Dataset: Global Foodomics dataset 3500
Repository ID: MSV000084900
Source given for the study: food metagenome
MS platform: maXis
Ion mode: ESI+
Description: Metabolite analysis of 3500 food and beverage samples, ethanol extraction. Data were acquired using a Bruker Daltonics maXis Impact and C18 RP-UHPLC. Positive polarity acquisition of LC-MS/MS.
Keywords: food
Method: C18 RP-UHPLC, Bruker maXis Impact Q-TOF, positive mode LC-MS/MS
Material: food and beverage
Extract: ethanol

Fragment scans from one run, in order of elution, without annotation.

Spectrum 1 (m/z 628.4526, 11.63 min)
311.2964:52, 626.4279:43, 628.4504:999

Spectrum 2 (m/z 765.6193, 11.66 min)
763.5258:8, 765.6193:999

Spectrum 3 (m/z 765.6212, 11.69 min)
764.5193:5, 765.6208:999

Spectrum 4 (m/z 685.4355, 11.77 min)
685.4350:999

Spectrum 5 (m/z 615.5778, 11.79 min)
613.4888:25, 615.5801:999

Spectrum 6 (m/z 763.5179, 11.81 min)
101.0706:999, 102.0740:46, 226.9507:48, 763.5181:34

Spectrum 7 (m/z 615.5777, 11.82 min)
615.4557:12, 615.5793:999

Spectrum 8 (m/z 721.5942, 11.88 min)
685.4321:41, 719.5047:17, 721.5955:999

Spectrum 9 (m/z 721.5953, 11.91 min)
685.4394:17, 719.4944:9, 719.5358:9, 721.5948:999

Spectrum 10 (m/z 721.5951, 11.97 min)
721.5952:999

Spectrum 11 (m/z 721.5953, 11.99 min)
721.5958:999

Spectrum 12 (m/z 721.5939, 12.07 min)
80.9461:37, 461.3595:28, 661.5367:196, 662.5388:75, 685.4315:40
719.4871:29, 721.5932:999

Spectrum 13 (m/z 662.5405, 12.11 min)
411.3521:122, 439.3765:932, 440.3831:214, 461.3604:542, 662.5446:999

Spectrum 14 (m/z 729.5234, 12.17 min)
439.3770:125, 440.3826:44, 461.3562:118, 661.5358:999, 662.5431:462
663.5431:93, 685.4340:81, 686.4398:50, 727.4683:51

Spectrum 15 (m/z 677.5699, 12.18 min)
675.4547:26, 677.5691:999

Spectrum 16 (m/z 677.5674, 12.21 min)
675.4636:18, 677.5695:999

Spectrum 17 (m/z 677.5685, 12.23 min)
675.4673:9, 677.5693:999

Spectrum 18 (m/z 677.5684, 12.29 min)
675.4754:7, 677.5696:999

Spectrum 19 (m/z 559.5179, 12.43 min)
559.3851:39, 559.4351:50, 559.5151:999

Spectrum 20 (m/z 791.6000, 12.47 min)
451.3032:130, 452.3060:34, 720.5828:67, 791.6025:999

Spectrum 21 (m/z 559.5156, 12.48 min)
559.3742:37, 559.4286:36, 559.5147:999

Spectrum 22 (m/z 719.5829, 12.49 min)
648.5594:141, 717.5531:46, 719.5810:999

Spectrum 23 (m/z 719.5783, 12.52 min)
648.5627:198, 649.5693:55, 719.5793:999

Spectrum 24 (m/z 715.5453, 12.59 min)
90.9765:104, 647.5601:999, 648.5621:489, 649.5646:84

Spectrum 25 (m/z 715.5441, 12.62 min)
90.9753:69, 647.5574:999, 648.5576:411, 649.5675:121

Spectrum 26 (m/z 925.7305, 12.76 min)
311.2946:31, 312.3007:15, 925.7297:999

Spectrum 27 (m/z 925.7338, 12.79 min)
311.2937:28, 312.2951:22, 925.7311:999

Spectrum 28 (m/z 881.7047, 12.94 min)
312.2985:12, 881.7058:999

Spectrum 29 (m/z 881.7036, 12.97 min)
311.2963:8, 312.2962:11, 881.7051:999
